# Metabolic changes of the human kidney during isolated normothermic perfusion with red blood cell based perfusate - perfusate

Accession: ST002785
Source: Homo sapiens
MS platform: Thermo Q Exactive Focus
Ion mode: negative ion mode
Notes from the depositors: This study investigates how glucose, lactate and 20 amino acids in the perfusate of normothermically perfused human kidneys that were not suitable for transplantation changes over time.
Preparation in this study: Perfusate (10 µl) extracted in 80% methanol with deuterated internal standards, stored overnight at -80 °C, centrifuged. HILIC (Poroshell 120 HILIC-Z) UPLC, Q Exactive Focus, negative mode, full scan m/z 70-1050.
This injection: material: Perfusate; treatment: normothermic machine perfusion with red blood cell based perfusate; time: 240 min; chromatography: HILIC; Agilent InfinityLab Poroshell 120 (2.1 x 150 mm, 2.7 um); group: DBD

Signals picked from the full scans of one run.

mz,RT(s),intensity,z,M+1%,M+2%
241.217,777,4.8e4,-,-,-
145.051,777,3.7e4,-,-,-
161.045,778,2.4e5,-,-,-
157.050,778,1.4e5,-,-,-
115.003,778,6.4e4,-,-,-
187.098,778,3.0e4,-,-,-
191.055,778,7.4e4,-,-,-
176.064,778,6.3e4,-,-,-
284.919,778,5.5e4,-,-,-
185.154,778,3.6e4,-,-,-
348.000,778,3.2e4,-,-,-
115.007,778,2.4e5,-,-,-
177.040,778,1.6e5,-,-,-
205.035,778,1.3e5,-,-,-
214.910,778,4.2e4,-,-,-
353.010,778,3.6e4,-,-,-
175.020,779,2.2e5,-,-,-
190.035,779,7.6e4,-,-,-
175.005,779,7.1e4,-,-,-
343.994,779,5.4e4,-,-,-
119.001,779,4.8e4,-,-,-
153.992,779,3.3e4,-,-,-
128.035,779,1.3e5,-,-,-
270.062,779,4.8e4,-,-,-
125.900,779,3.7e4,-,-,-
151.040,779,3.7e4,-,-,-
156.895,779,3.5e4,-,-,-
111.009,779,8.5e4,-,-,-
149.109,779,4.6e4,-,-,-
306.902,779,4.5e4,-,-,-
311.168,779,3.1e4,-,-,-
439.106,779,2.9e4,-,-,-
175.024,780,4.6e4,-,-,-
293.087,780,3.5e4,-,-,-
138.935,780,3.4e4,-,-,-
151.041,780,2.9e4,-,-,-
287.397,780,5.1e4,-,-,-
159.030,780,2.9e4,-,-,-
548.866,780,2.4e5,-,-,-
217.854,780,1.1e5,-,-,-
193.911,780,6.9e4,-,-,-
149.009,780,6.3e4,-,-,-
292.086,781,2.0e5,-,-,-
94.990,782,8.4e4,-,-,-
207.014,782,4.8e4,-,-,-
371.063,782,2.8e4,-,-,-
235.923,782,3.4e4,-,-,-
187.098,782,2.9e4,-,-,-
329.030,783,5.6e4,-,-,-
125.900,783,4.2e4,-,-,-
173.282,783,2.8e4,-,-,-
294.831,783,6.6e4,-,-,-
214.859,783,5.5e4,-,-,-
344.319,783,4.3e4,2,48,-
169.086,783,3.3e4,-,-,-
199.957,783,3.1e4,-,-,-
141.062,784,1.7e5,-,-,-
103.003,784,7.2e4,-,-,-
128.951,784,3.6e4,-,-,-
151.061,784,3.8e4,-,-,-
140.972,784,1.8e5,-,-,-
158.956,784,3.5e4,-,-,-
388.876,785,6.8e4,-,-,-
209.030,785,5.7e4,-,-,-
196.865,785,3.6e4,-,-,-
605.955,785,3.5e4,-,-,-
221.066,785,3.0e4,-,-,-
141.061,785,1.4e5,-,-,-
221.104,785,4.8e4,-,-,-
123.989,785,4.3e4,-,-,-
308.900,785,2.9e4,-,-,-
659.986,785,5.1e4,-,-,-
202.035,785,4.2e4,-,-,-
156.893,786,4.5e4,-,-,-
88.012,786,2.8e4,-,-,-
174.899,786,8.9e4,-,-,-
175.022,786,4.5e4,-,-,-
125.900,787,4.0e4,-,-,-
98.972,787,3.5e4,-,-,-
143.023,787,3.4e4,-,-,-
162.893,787,3.2e4,-,-,-
113.024,787,2.8e4,-,-,-
172.901,787,7.4e4,-,-,-
315.254,787,3.2e4,-,-,-
236.920,787,2.9e4,-,-,-
182.997,788,3.1e4,-,-,-
162.960,789,5.0e4,-,-,-
178.963,789,3.3e4,-,-,-
111.020,789,4.1e4,-,-,-
343.821,789,3.4e4,-,-,-
76.979,789,4.5e4,-,-,-
85.999,789,3.0e4,-,-,-
190.035,790,2.8e4,-,-,-
111.000,791,5.8e4,-,-,-
76.970,791,5.7e4,-,-,-
119.001,791,4.9e4,-,-,-
406.840,791,4.5e4,-,-,-
158.127,791,3.3e4,-,-,-
187.098,791,3.3e4,-,-,-
175.012,791,3.0e4,-,-,-
